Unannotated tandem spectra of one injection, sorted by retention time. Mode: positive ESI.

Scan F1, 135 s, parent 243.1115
mz_array = [83.9956, 84.0318, 84.9989, 86.0482, 98.9307, 116.9440, 120.0394, 129.0271, 134.9564, 152.9696, 169.1020, 176.9733, 185.9627, 197.1010]
intensity_array = [90, 15, 8, 100, 48, 40, 7, 32, 22, 6, 7, 6, 6, 17]

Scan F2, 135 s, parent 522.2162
mz_array = [84.0320, 86.0119, 120.0398, 129.0633, 143.0450, 171.0445, 177.0709, 189.0568, 205.0564, 240.1119, 318.1144, 319.1161, 369.1801, 520.2355]
intensity_array = [5, 19, 35, 23, 20, 40, 19, 11, 15, 13, 100, 13, 6, 7]

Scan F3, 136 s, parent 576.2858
mz_array = [72.0288, 86.0479, 129.0629, 148.0255, 171.0448, 185.1355, 189.0576, 213.1332, 217.0566, 218.0591, 261.1242, 262.1269, 316.1348, 317.1389]
intensity_array = [6, 12, 4, 6, 8, 14, 43, 10, 100, 9, 24, 4, 38, 6]

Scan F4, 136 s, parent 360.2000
mz_array = [72.0290, 83.9959, 86.0486, 102.0102, 110.0284, 118.0458, 129.0259, 129.0637, 163.0426, 170.0857, 197.0999, 198.1055, 215.1134, 216.1147]
intensity_array = [9, 22, 72, 26, 12, 10, 19, 9, 7, 21, 63, 9, 100, 11]

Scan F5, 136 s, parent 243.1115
mz_array = [83.9958, 84.0331, 86.0481, 87.0513, 98.9302, 116.9445, 129.0267, 129.0624, 132.0635, 134.9594, 136.9924, 152.9711, 197.1007, 200.9910]
intensity_array = [100, 10, 83, 12, 49, 53, 10, 9, 11, 37, 9, 16, 26, 10]

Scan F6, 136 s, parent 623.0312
mz_array = [331.9390, 351.9471, 393.9595, 413.9674, 415.9627, 455.9790, 457.9771, 475.9874, 477.9839, 540.0027, 541.0046, 558.0138, 620.2867, 623.0320]
intensity_array = [11, 5, 16, 10, 14, 13, 4, 19, 32, 82, 9, 28, 8, 100]

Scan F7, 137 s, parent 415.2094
mz_array = [70.0124, 86.0479, 110.0277, 129.0639, 141.0287, 143.0817, 156.0421, 159.0427, 183.1196, 187.0775, 189.0579, 201.0953, 229.1307, 230.1343]
intensity_array = [25, 18, 9, 7, 8, 10, 10, 30, 10, 7, 16, 8, 100, 12]

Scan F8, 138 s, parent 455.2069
mz_array = [70.0128, 83.9953, 102.0107, 129.0265, 129.0650, 167.0494, 169.1023, 181.0673, 195.0481, 213.0599, 215.1134, 216.1167, 241.0583, 245.0917]
intensity_array = [18, 8, 5, 3, 3, 8, 8, 3, 8, 6, 100, 14, 5, 7]

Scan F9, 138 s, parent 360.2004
mz_array = [70.0128, 72.0294, 83.9960, 86.0481, 102.0110, 110.0294, 118.0454, 129.0267, 129.0638, 170.0860, 183.0826, 197.1011, 201.0954, 215.1131]
intensity_array = [10, 11, 32, 92, 33, 13, 10, 25, 14, 23, 11, 52, 19, 100]

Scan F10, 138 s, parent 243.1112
mz_array = [83.9958, 84.0327, 86.0484, 98.9302, 116.9437, 129.0243, 134.9596, 141.0656, 152.0731, 157.9799, 169.1033, 197.0997, 198.1044, 200.9872]
intensity_array = [100, 8, 95, 31, 23, 9, 14, 9, 13, 9, 8, 33, 6, 7]

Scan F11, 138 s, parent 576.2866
mz_array = [86.0476, 120.0399, 129.0626, 148.0264, 171.0455, 185.1355, 189.0570, 213.1345, 215.1128, 217.0560, 218.0592, 244.1084, 261.1234, 316.1346]
intensity_array = [22, 10, 8, 10, 10, 15, 42, 8, 11, 100, 10, 9, 19, 39]

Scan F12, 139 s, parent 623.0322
mz_array = [215.1137, 331.9377, 351.9469, 393.9579, 413.9671, 415.9637, 455.9797, 475.9886, 477.9832, 540.0033, 541.0060, 558.0142, 620.2882, 623.0322]
intensity_array = [5, 8, 6, 15, 10, 11, 14, 16, 31, 76, 8, 26, 9, 100]

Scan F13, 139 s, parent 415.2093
mz_array = [70.0129, 72.0291, 86.0121, 86.0485, 110.0291, 127.0468, 129.0629, 143.0809, 156.0429, 159.0433, 187.0784, 189.0580, 201.0965, 229.1304]
intensity_array = [39, 19, 15, 45, 30, 19, 17, 15, 36, 39, 37, 51, 24, 100]

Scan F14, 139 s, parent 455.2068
mz_array = [70.0128, 83.9955, 102.0105, 129.0269, 167.0490, 169.1015, 195.0479, 213.0607, 215.1135, 216.1167, 241.0606, 245.0911, 292.1115]
intensity_array = [17, 8, 4, 2, 9, 7, 8, 7, 100, 12, 4, 10, 3]

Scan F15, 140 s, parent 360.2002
mz_array = [72.0291, 83.9961, 86.0482, 102.0107, 129.0629, 132.0638, 138.0542, 156.0680, 183.0825, 184.0851, 197.1010, 201.0957, 202.1002, 215.1128]
intensity_array = [21, 22, 37, 33, 7, 14, 17, 23, 77, 7, 13, 100, 11, 19]

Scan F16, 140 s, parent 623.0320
mz_array = [215.1133, 331.9380, 351.9465, 393.9604, 413.9677, 415.9637, 455.9797, 475.9864, 477.9841, 540.0035, 541.0067, 558.0151, 620.2855, 623.0323]
intensity_array = [7, 6, 7, 15, 12, 10, 14, 16, 30, 79, 9, 26, 5, 100]

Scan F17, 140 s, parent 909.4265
mz_array = [169.0998, 215.1134, 216.1164, 245.0905, 338.1197, 409.2018, 437.1967, 455.2072, 456.2104]
intensity_array = [2, 100, 12, 4, 5, 2, 3, 45, 11]

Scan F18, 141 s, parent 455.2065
mz_array = [70.0127, 83.9954, 102.0105, 167.0493, 169.1015, 181.0672, 195.0481, 213.0613, 215.1133, 216.1169, 241.0602, 245.0911, 292.1115]
intensity_array = [19, 7, 5, 10, 8, 3, 7, 6, 100, 13, 4, 12, 2]

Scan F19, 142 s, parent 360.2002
mz_array = [72.0289, 83.9953, 86.0483, 102.0105, 132.0640, 138.0537, 156.0672, 183.0829, 184.0864, 197.0998, 201.0958, 202.0998, 215.1146, 231.1467]
intensity_array = [18, 21, 26, 33, 16, 19, 23, 77, 10, 7, 100, 9, 11, 7]

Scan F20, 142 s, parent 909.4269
mz_array = [215.1133, 216.1164, 245.0900, 332.1316, 338.1215, 437.1944, 455.2064, 456.2095, 457.2129, 477.1899, 484.1994, 555.2717, 583.2699, 906.3990]
intensity_array = [100, 10, 3, 8, 6, 3, 37, 11, 3, 3, 4, 4, 8, 3]

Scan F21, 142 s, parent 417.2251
mz_array = [70.0134, 72.0294, 83.9957, 86.0482, 129.0634, 143.0808, 148.0247, 159.0437, 171.0810, 187.0787, 201.0939, 229.0963, 229.1298, 247.1067]
intensity_array = [28, 30, 22, 76, 55, 53, 32, 32, 19, 25, 31, 19, 100, 22]

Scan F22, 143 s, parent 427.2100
mz_array = [70.0132, 83.9950, 84.0329, 86.0479, 120.0385, 129.0653, 136.0377, 140.0333, 169.1022, 173.0596, 185.0623, 197.1015, 215.1135, 216.1164]
intensity_array = [21, 10, 9, 17, 8, 11, 12, 20, 19, 10, 9, 10, 100, 15]

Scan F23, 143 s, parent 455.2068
mz_array = [70.0127, 83.9949, 86.0483, 102.0111, 120.0405, 136.0380, 167.0493, 169.1019, 195.0478, 213.0606, 215.1133, 216.1162, 241.0584, 245.0906]
intensity_array = [17, 9, 4, 5, 6, 6, 10, 10, 8, 6, 100, 15, 4, 12]

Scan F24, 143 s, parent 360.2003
mz_array = [72.0289, 83.9955, 86.0482, 102.0106, 132.0641, 138.0537, 155.0828, 156.0680, 183.0828, 197.1000, 201.0956, 202.0994, 215.1130, 231.1472]
intensity_array = [22, 26, 27, 31, 17, 15, 9, 22, 76, 11, 100, 7, 17, 8]

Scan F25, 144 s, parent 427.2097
mz_array = [70.0124, 86.0483, 102.0114, 110.0282, 120.0400, 129.0639, 136.0375, 153.0675, 155.0488, 169.1017, 187.0782, 197.1002, 215.1127, 229.1306]
intensity_array = [44, 72, 32, 19, 22, 30, 31, 33, 19, 23, 44, 22, 100, 24]

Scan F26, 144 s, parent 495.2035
mz_array = [70.0134, 120.0400, 136.0374, 155.0473, 166.0536, 185.0257, 187.0786, 189.0583, 200.0415, 203.0394, 235.0839, 251.0812, 281.0937, 330.1165]
intensity_array = [25, 85, 64, 26, 100, 30, 35, 31, 24, 27, 40, 66, 44, 25]

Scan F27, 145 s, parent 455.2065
mz_array = [70.0128, 83.9963, 86.0485, 102.0113, 120.0396, 129.0637, 167.0504, 169.1022, 181.0685, 195.0479, 213.0603, 215.1133, 216.1164, 245.0901]
intensity_array = [26, 14, 9, 8, 9, 8, 11, 11, 9, 9, 8, 100, 13, 20]

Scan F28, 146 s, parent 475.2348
mz_array = [86.0481, 129.0635, 132.0640, 148.0248, 187.0766, 197.1018, 201.0957, 215.0769, 217.0566, 229.0956, 243.1118, 245.0551, 247.1074, 405.1641]
intensity_array = [77, 40, 29, 41, 41, 26, 100, 32, 27, 36, 35, 33, 34, 31]

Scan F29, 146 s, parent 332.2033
mz_array = [72.0284, 83.9951, 84.0317, 86.0481, 104.9890, 120.0414, 126.0151, 128.0681, 129.0640, 132.0628, 149.0244, 150.0254, 155.0842, 173.0976]
intensity_array = [11, 17, 16, 52, 25, 11, 23, 17, 16, 16, 100, 18, 13, 71]

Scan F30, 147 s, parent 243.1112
mz_array = [83.9960, 84.0307, 84.9975, 86.0484, 98.9298, 116.9446, 132.0639, 134.9582, 152.0732, 157.9789, 197.1000, 198.1083]
intensity_array = [100, 3, 2, 83, 16, 9, 28, 3, 5, 3, 8, 2]

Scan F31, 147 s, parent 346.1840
mz_array = [72.0294, 86.0485, 127.0473, 129.0634, 141.0658, 142.0490, 152.0369, 173.0610, 187.0790, 198.0461, 201.0961, 212.0662, 233.0896, 247.1052]
intensity_array = [21, 100, 25, 14, 16, 20, 20, 13, 73, 17, 51, 13, 21, 14]

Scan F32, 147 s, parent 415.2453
mz_array = [70.0126, 72.0294, 83.9956, 86.0479, 129.0622, 143.0806, 155.0475, 159.0427, 169.1019, 171.0817, 197.1014, 199.0804, 201.0946, 314.1921]
intensity_array = [57, 33, 30, 82, 30, 39, 31, 33, 100, 57, 63, 60, 76, 36]

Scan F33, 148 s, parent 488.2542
mz_array = [86.0482, 120.0398, 129.0634, 130.0114, 132.0634, 147.0400, 183.1184, 197.1002, 201.0961, 215.1126, 225.0982, 243.1095, 244.1082, 260.1396]
intensity_array = [100, 38, 30, 37, 55, 74, 39, 58, 59, 39, 34, 56, 37, 35]

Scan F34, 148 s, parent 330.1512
mz_array = [72.0298, 83.9958, 84.0330, 86.0480, 104.9901, 110.0294, 120.0393, 126.0158, 129.0628, 132.0623, 149.0244, 154.0153, 156.0432, 173.0971]
intensity_array = [13, 16, 18, 41, 36, 13, 9, 11, 15, 12, 100, 12, 9, 50]

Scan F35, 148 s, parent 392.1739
mz_array = [83.9956, 84.0327, 86.0482, 102.0100, 120.0401, 121.0439, 129.0633, 150.0223, 154.0150, 167.0500, 186.0598, 215.1122, 231.0901, 280.0726]
intensity_array = [17, 6, 33, 11, 100, 8, 16, 9, 6, 9, 8, 14, 22, 9]

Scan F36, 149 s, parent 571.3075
mz_array = [70.0129, 86.0482, 133.0223, 155.0477, 183.1184, 197.1004, 213.0611, 215.1130, 216.1158, 230.0895, 231.0923, 243.1116, 244.1121, 329.1664]
intensity_array = [6, 5, 7, 3, 3, 7, 11, 42, 6, 100, 10, 23, 4, 6]

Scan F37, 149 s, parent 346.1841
mz_array = [72.0291, 86.0482, 127.0471, 132.0634, 141.0647, 142.0495, 152.0352, 169.0650, 170.0496, 187.0782, 188.0809, 201.0969, 215.0776, 247.1072]
intensity_array = [16, 18, 20, 10, 6, 42, 5, 10, 7, 100, 8, 12, 5, 7]

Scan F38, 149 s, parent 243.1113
mz_array = [83.9960, 84.0321, 86.0482, 98.9299, 110.0284, 116.9455, 120.0417, 132.0639, 134.9596, 152.9713, 157.9774, 167.9517, 175.9930, 185.9633]
intensity_array = [73, 28, 100, 83, 12, 44, 10, 30, 28, 13, 11, 9, 9, 10]

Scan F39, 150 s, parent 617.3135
mz_array = [86.0487, 129.0634, 133.0221, 215.1130, 243.1113, 244.1131, 259.0724, 372.1659, 393.9607, 455.9807, 475.9857, 477.9840, 540.0020, 558.0137]
intensity_array = [21, 24, 19, 58, 91, 20, 23, 56, 16, 20, 19, 37, 100, 35]

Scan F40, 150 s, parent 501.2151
mz_array = [83.9956, 86.0481, 102.0110, 129.0642, 130.0108, 148.0253, 197.1005, 201.0963, 213.0613, 215.1126, 225.0976, 241.0585, 243.1099, 259.0713]
intensity_array = [45, 82, 82, 47, 53, 60, 100, 32, 39, 41, 50, 52, 48, 52]

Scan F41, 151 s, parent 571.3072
mz_array = [70.0121, 86.0485, 129.0637, 133.0225, 136.0371, 197.1000, 213.0611, 215.1136, 230.0893, 231.0926, 243.1117, 244.1119, 329.1660, 571.3123]
intensity_array = [10, 15, 9, 8, 9, 10, 17, 50, 100, 11, 32, 8, 8, 7]

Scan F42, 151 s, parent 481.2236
mz_array = [84.0311, 86.0483, 102.0097, 110.0288, 120.0394, 129.0630, 136.0380, 137.0418, 156.0425, 193.0675, 201.0957, 207.0864, 251.0828, 253.0983]
intensity_array = [8, 22, 6, 11, 14, 10, 100, 11, 6, 8, 38, 6, 14, 16]

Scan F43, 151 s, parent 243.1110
mz_array = [83.9958, 84.0319, 86.0487, 98.9306, 116.9450, 120.0413, 122.9860, 132.0649, 134.9589, 152.9717, 166.0350, 167.0216, 199.0604, 227.0621]
intensity_array = [55, 5, 100, 26, 14, 5, 6, 12, 11, 11, 5, 4, 5, 24]

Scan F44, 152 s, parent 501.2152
mz_array = [83.9964, 86.0484, 102.0111, 120.0405, 129.0629, 130.0111, 147.0405, 148.0254, 189.0583, 197.1004, 215.1132, 225.0990, 241.0599, 243.1120]
intensity_array = [44, 97, 62, 45, 39, 44, 41, 35, 37, 99, 50, 100, 42, 40]

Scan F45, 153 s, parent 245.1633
mz_array = [79.0035, 83.9959, 86.0483, 96.9670, 105.0248, 120.0408, 122.9855, 132.0630, 139.0213, 166.0360, 184.0483, 199.0621, 209.0486, 227.0603]
intensity_array = [5, 12, 100, 4, 5, 6, 8, 6, 6, 6, 5, 8, 6, 31]

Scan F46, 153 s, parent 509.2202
mz_array = [86.0482, 120.0402, 127.0466, 129.0624, 148.0249, 155.0473, 156.0430, 201.0956, 217.0582, 235.0841, 236.0884, 245.0898, 247.1048, 263.0817]
intensity_array = [32, 56, 16, 22, 22, 24, 18, 26, 21, 100, 17, 22, 24, 18]

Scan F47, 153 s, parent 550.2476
mz_array = [86.0480, 102.0091, 120.0393, 129.0628, 136.0381, 159.0582, 170.0283, 187.0776, 189.0585, 201.0963, 229.1300, 235.0839, 241.0610, 244.0691]
intensity_array = [30, 18, 32, 26, 24, 21, 20, 100, 18, 21, 30, 67, 18, 27]

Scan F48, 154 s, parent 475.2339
mz_array = [86.0484, 102.0103, 120.0401, 129.0640, 183.0856, 201.0966, 215.1136, 217.0558, 225.0979, 229.0939, 245.0557, 247.1070, 378.1159, 473.2618]
intensity_array = [100, 28, 19, 31, 19, 72, 29, 50, 28, 38, 27, 20, 33, 24]

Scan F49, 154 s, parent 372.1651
mz_array = [83.9958, 84.0328, 86.0483, 102.0104, 120.0404, 129.0250, 129.0635, 130.0117, 132.0631, 167.0490, 195.0476, 197.1010, 213.0601, 243.1111]
intensity_array = [100, 13, 81, 48, 10, 13, 17, 10, 51, 65, 36, 26, 20, 22]

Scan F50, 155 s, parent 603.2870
mz_array = [70.0130, 86.0478, 130.0112, 147.0407, 171.0447, 183.1192, 184.1228, 211.1180, 219.0544, 247.0522, 260.1392, 344.1131, 357.2005, 358.2042]
intensity_array = [9, 8, 12, 59, 16, 91, 13, 50, 25, 25, 28, 27, 100, 22]

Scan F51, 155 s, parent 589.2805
mz_array = [86.0486, 120.0408, 129.0631, 171.0449, 187.0784, 201.0969, 215.0775, 215.1126, 229.0939, 243.1117, 244.0705, 246.1219, 294.1260, 344.1326]
intensity_array = [31, 17, 18, 14, 100, 14, 51, 17, 22, 16, 19, 16, 19, 19]

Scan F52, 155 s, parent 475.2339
mz_array = [86.0484, 102.0110, 120.0401, 129.0639, 183.0839, 197.0985, 201.0953, 215.1132, 217.0564, 229.0929, 243.1108, 245.0533, 247.1066, 378.1159]
intensity_array = [100, 27, 44, 58, 25, 32, 96, 53, 46, 48, 34, 52, 30, 83]

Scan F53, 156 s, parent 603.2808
mz_array = [70.0122, 86.0479, 130.0115, 147.0406, 171.0443, 183.1189, 184.1222, 211.1179, 219.0545, 247.0525, 260.1400, 344.1148, 357.2007, 358.2033]
intensity_array = [13, 7, 14, 56, 21, 100, 15, 48, 33, 24, 31, 21, 80, 17]

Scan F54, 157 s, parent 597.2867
mz_array = [70.0127, 101.0268, 120.0403, 181.0659, 183.1186, 201.0591, 209.0653, 213.0604, 229.1308, 230.1339, 241.0592, 258.0872, 339.1890, 369.1282]
intensity_array = [7, 13, 8, 8, 10, 9, 8, 6, 100, 15, 16, 7, 6, 17]

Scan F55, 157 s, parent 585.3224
mz_array = [86.0476, 129.0627, 183.1191, 187.0775, 211.1190, 226.0944, 229.0938, 244.1072, 245.0913, 258.0870, 355.1498, 472.2356, 473.2356, 585.3240]
intensity_array = [36, 36, 40, 40, 40, 100, 27, 23, 31, 23, 50, 81, 23, 84]

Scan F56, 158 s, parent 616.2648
mz_array = [86.0483, 129.0629, 155.0459, 166.0210, 171.0453, 197.1007, 209.0675, 215.1134, 243.1147, 244.1070, 270.0879, 338.1187, 458.2180, 540.0004]
intensity_array = [100, 63, 67, 86, 60, 60, 55, 63, 56, 64, 59, 79, 69, 73]

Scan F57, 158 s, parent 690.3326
mz_array = [187.0783, 189.0583, 201.0951, 217.0561, 229.0934, 244.0702, 246.1231, 294.1287, 316.1345, 344.1306, 357.1647, 445.1855, 560.2219, 690.3345]
intensity_array = [20, 22, 16, 100, 34, 18, 25, 21, 59, 24, 16, 38, 20, 20]

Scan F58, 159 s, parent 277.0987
mz_array = [83.9956, 98.9297, 103.0098, 116.9435, 120.0401, 121.0435, 131.0103, 134.9570, 166.0537, 186.0637, 231.0882]
intensity_array = [16, 4, 6, 3, 100, 7, 3, 2, 14, 3, 3]

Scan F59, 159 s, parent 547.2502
mz_array = [86.0484, 143.0818, 159.0577, 170.0283, 181.0669, 199.0798, 201.0947, 209.0661, 217.1107, 228.1105, 229.0932, 285.0685, 286.1212, 340.1185]
intensity_array = [100, 50, 100, 77, 66, 58, 66, 58, 48, 54, 88, 43, 67, 90]

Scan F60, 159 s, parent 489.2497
mz_array = [86.0481, 120.0395, 129.0634, 130.0111, 148.0244, 199.0801, 201.0955, 215.1131, 229.0930, 243.1119, 244.1079, 245.0938, 261.1249, 341.1680]
intensity_array = [61, 27, 16, 13, 13, 18, 100, 26, 34, 19, 26, 17, 24, 16]

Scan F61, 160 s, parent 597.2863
mz_array = [70.0131, 84.0318, 86.0489, 120.0409, 129.0619, 136.0402, 147.0389, 181.0685, 183.1196, 201.0582, 209.0673, 229.1306, 241.0616, 244.1067]
intensity_array = [30, 20, 39, 38, 30, 35, 20, 26, 23, 27, 32, 100, 29, 32]

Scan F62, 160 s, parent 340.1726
mz_array = [70.0134, 83.9961, 84.0328, 86.0476, 104.9904, 110.0294, 120.0388, 129.0633, 132.0636, 154.0141, 181.0674, 182.0741, 209.0650, 229.1292]
intensity_array = [41, 27, 6, 13, 8, 13, 10, 11, 6, 5, 100, 5, 35, 12]

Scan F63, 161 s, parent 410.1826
mz_array = [86.0481, 119.0078, 120.0396, 135.0295, 136.0377, 137.0411, 146.0239, 188.0417, 191.0543, 206.0523, 233.0695, 234.0559, 251.0816, 252.0831]
intensity_array = [6, 6, 13, 6, 100, 12, 17, 6, 6, 8, 5, 5, 58, 9]

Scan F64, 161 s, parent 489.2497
mz_array = [86.0483, 120.0395, 129.0640, 147.0409, 148.0241, 183.0818, 201.0958, 215.1139, 217.1068, 229.0940, 243.1121, 244.1070, 261.1234, 341.1678]
intensity_array = [86, 22, 26, 20, 24, 15, 100, 24, 22, 65, 16, 29, 27, 18]

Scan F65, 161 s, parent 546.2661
mz_array = [86.0479, 120.0403, 143.0810, 159.0570, 187.0409, 187.0770, 201.0968, 209.0648, 215.1141, 217.0562, 229.0939, 245.0536, 286.1223, 340.1225]
intensity_array = [100, 30, 45, 32, 39, 30, 71, 27, 30, 46, 57, 60, 31, 30]

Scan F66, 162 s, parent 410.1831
mz_array = [86.0482, 119.0090, 120.0404, 129.0633, 135.0297, 136.0381, 137.0422, 146.0244, 188.0407, 191.0517, 206.0526, 234.0529, 251.0814, 252.0834]
intensity_array = [8, 5, 16, 5, 5, 100, 12, 16, 5, 5, 7, 5, 45, 5]

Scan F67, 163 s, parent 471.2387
mz_array = [72.0292, 86.0482, 129.0268, 129.0638, 130.0125, 130.0472, 148.0249, 187.0770, 197.1006, 201.0967, 225.0979, 243.1106, 245.0900, 247.1068]
intensity_array = [25, 77, 22, 26, 23, 23, 68, 32, 100, 32, 37, 24, 25, 39]

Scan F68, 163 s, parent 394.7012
mz_array = [83.9959, 86.0485, 102.0102, 120.0405, 132.0630, 156.0421, 166.0540, 197.1008, 241.1064, 243.1116, 258.1357, 269.1044, 286.1322, 371.2280]
intensity_array = [38, 64, 58, 20, 80, 41, 22, 46, 58, 66, 25, 26, 85, 100]

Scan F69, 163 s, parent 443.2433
mz_array = [86.0475, 110.0290, 120.0413, 129.0628, 136.0379, 173.0602, 183.0836, 186.0945, 197.1005, 214.0931, 215.1128, 229.1329, 235.0846, 243.1132]
intensity_array = [100, 19, 41, 22, 25, 21, 41, 45, 23, 20, 43, 28, 55, 25]

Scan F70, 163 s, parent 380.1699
mz_array = [84.0323, 86.0492, 110.0284, 120.0397, 127.0455, 129.0653, 130.0100, 142.0492, 154.0132, 166.0543, 171.0447, 187.0789, 188.0853, 378.1922]
intensity_array = [10, 13, 23, 89, 13, 20, 9, 35, 8, 19, 10, 100, 10, 12]

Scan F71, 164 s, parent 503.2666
mz_array = [86.0483, 102.0104, 132.0635, 197.1001, 213.0613, 215.1132, 216.1167, 231.0735, 241.0594, 243.1115, 244.1148, 259.0715, 261.1231, 372.1649]
intensity_array = [39, 19, 28, 33, 7, 62, 9, 16, 9, 100, 13, 12, 6, 9]

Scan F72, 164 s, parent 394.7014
mz_array = [83.9959, 86.0483, 102.0099, 104.0078, 132.0639, 156.0422, 197.1013, 241.1064, 243.1118, 258.1343, 269.1046, 281.0965, 286.1332, 371.2299]
intensity_array = [25, 85, 55, 25, 70, 30, 38, 50, 55, 35, 30, 26, 100, 85]

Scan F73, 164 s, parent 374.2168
mz_array = [83.9955, 86.0482, 87.0511, 102.0106, 120.0400, 129.0243, 129.0659, 132.0641, 149.0237, 169.1033, 170.0853, 197.0995, 215.1122, 216.1187]
intensity_array = [29, 91, 11, 19, 12, 39, 7, 19, 8, 7, 22, 59, 100, 7]

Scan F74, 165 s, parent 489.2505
mz_array = [70.0122, 86.0487, 120.0395, 129.0635, 133.0229, 148.0257, 185.0986, 197.0995, 201.0960, 202.0979, 229.0948, 243.1098, 244.0704, 261.1264]
intensity_array = [11, 57, 13, 15, 10, 22, 7, 9, 100, 12, 27, 7, 11, 26]

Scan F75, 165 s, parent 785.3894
mz_array = [201.0775, 229.0765, 230.0856, 342.1717, 369.1654, 417.2078, 418.2169, 466.2236, 521.2640, 597.2725, 598.2674, 682.3651, 710.3597, 785.3928]
intensity_array = [16, 52, 10, 13, 19, 46, 9, 14, 13, 19, 9, 11, 29, 100]

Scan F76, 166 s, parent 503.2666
mz_array = [83.9959, 86.0483, 102.0104, 132.0630, 197.0996, 215.1132, 216.1163, 231.0738, 241.0589, 243.1115, 244.1143, 259.0714, 261.1241, 372.1652]
intensity_array = [7, 43, 19, 28, 30, 60, 8, 13, 10, 100, 15, 10, 11, 11]

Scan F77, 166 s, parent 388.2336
mz_array = [70.0119, 84.0328, 86.0484, 101.0140, 129.0153, 129.0627, 130.0160, 130.0468, 147.0774, 168.0682, 182.0866, 214.1177, 225.0993, 388.2329]
intensity_array = [8, 16, 37, 7, 100, 15, 9, 33, 25, 8, 12, 35, 7, 10]

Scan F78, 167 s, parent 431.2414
mz_array = [72.0292, 83.9950, 86.0484, 102.0097, 120.0391, 129.0633, 143.0828, 156.0693, 159.0461, 171.0458, 187.0434, 188.0412, 197.1030, 201.0955]
intensity_array = [19, 16, 100, 20, 19, 19, 25, 15, 19, 29, 23, 24, 16, 61]

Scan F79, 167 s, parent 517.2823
mz_array = [84.0326, 86.0484, 120.0398, 129.0152, 129.0632, 136.0382, 147.0776, 201.0947, 214.1169, 225.0986, 242.1172, 257.1278, 258.1236, 517.2828]
intensity_array = [18, 51, 16, 42, 43, 17, 17, 23, 44, 100, 18, 19, 31, 38]

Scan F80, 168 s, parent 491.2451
mz_array = [70.0128, 72.0285, 86.0484, 102.0109, 120.0401, 166.0536, 181.0669, 201.0959, 202.0995, 209.0655, 217.1082, 229.0937, 263.1189, 264.1226]
intensity_array = [15, 6, 7, 6, 5, 7, 6, 25, 3, 6, 2, 8, 100, 18]

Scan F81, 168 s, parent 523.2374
mz_array = [70.0127, 86.0487, 120.0405, 121.0440, 148.0247, 169.1021, 197.0990, 201.0963, 229.0938, 235.0839, 263.0823, 295.1104, 310.1229, 314.1902]
intensity_array = [11, 15, 100, 9, 15, 35, 13, 23, 22, 35, 10, 33, 15, 12]

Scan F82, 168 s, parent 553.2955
mz_array = [70.0125, 86.0481, 102.0106, 120.0393, 129.0621, 133.0222, 183.0832, 183.1170, 197.0990, 213.0607, 230.0896, 231.0910, 343.1801, 551.2438]
intensity_array = [6, 10, 3, 6, 4, 7, 6, 3, 4, 18, 100, 13, 3, 2]

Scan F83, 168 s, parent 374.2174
mz_array = [83.9956, 86.0479, 102.0105, 120.0399, 129.0182, 132.0635, 141.0298, 170.0831, 197.0996, 198.1037, 215.1132, 216.1203, 243.1108, 244.1170]
intensity_array = [19, 100, 37, 9, 16, 27, 13, 12, 67, 6, 98, 10, 40, 6]

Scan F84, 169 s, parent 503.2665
mz_array = [86.0479, 102.0120, 120.0385, 129.0645, 132.0633, 136.0365, 155.0828, 169.1016, 175.0876, 197.1005, 215.1141, 243.1110, 259.0708, 501.2994]
intensity_array = [100, 30, 38, 27, 35, 26, 29, 29, 27, 43, 52, 63, 37, 38]

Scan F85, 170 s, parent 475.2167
mz_array = [70.0127, 86.0480, 104.0091, 153.0308, 159.0247, 171.0449, 172.0465, 183.1196, 201.0964, 219.0545, 220.0570, 225.1001, 229.1306, 230.1341]
intensity_array = [15, 4, 5, 6, 4, 33, 3, 8, 3, 21, 3, 2, 100, 12]

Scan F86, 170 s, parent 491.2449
mz_array = [70.0126, 86.0479, 120.0403, 166.0547, 181.0674, 185.0619, 201.0960, 209.0642, 217.0555, 229.0947, 229.1307, 263.1185, 264.1220, 378.1162]
intensity_array = [18, 10, 7, 8, 9, 6, 24, 6, 9, 9, 21, 100, 20, 9]

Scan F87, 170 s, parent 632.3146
mz_array = [86.0486, 102.0105, 132.0630, 197.1004, 215.1130, 216.1169, 225.0992, 231.0732, 241.0591, 243.1111, 244.1123, 259.0717, 354.1522, 372.1654]
intensity_array = [17, 29, 21, 51, 99, 12, 28, 21, 26, 100, 13, 36, 35, 42]

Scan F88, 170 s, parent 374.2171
mz_array = [83.9950, 86.0482, 102.0100, 104.0101, 120.0397, 129.0241, 129.0633, 132.0635, 132.9938, 141.0295, 150.0217, 197.1003, 215.1139, 243.1113]
intensity_array = [24, 100, 21, 7, 10, 10, 7, 30, 10, 6, 9, 67, 57, 54]

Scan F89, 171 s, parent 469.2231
mz_array = [70.0128, 83.9964, 84.0339, 86.0487, 102.0103, 120.0402, 129.0635, 132.0633, 181.0669, 197.0998, 209.0659, 225.0970, 243.1113, 338.1198]
intensity_array = [25, 19, 15, 33, 35, 17, 14, 23, 100, 66, 65, 16, 50, 18]

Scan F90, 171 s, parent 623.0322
mz_array = [331.9398, 333.9340, 351.9486, 393.9607, 413.9681, 415.9643, 455.9804, 457.9779, 475.9874, 477.9843, 540.0032, 541.0076, 558.0151, 623.0317]
intensity_array = [8, 4, 6, 15, 12, 12, 13, 5, 20, 33, 82, 10, 31, 100]

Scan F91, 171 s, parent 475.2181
mz_array = [70.0132, 86.0479, 104.0089, 120.0402, 153.0304, 171.0443, 183.1181, 201.0973, 219.0544, 225.1004, 229.1303, 230.1347, 231.0375, 316.1347]
intensity_array = [17, 13, 6, 5, 9, 32, 5, 11, 19, 6, 100, 13, 5, 5]

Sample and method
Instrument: impact HD
Preparation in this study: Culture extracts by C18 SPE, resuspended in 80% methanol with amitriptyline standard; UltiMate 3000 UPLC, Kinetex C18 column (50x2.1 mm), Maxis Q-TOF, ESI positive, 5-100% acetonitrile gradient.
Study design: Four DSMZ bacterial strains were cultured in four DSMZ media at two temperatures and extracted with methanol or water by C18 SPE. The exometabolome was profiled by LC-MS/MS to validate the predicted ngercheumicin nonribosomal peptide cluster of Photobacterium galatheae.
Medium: DSMZ medium 1
Extract: water
Setting: growth temperature 28 C
Run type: medium control
Data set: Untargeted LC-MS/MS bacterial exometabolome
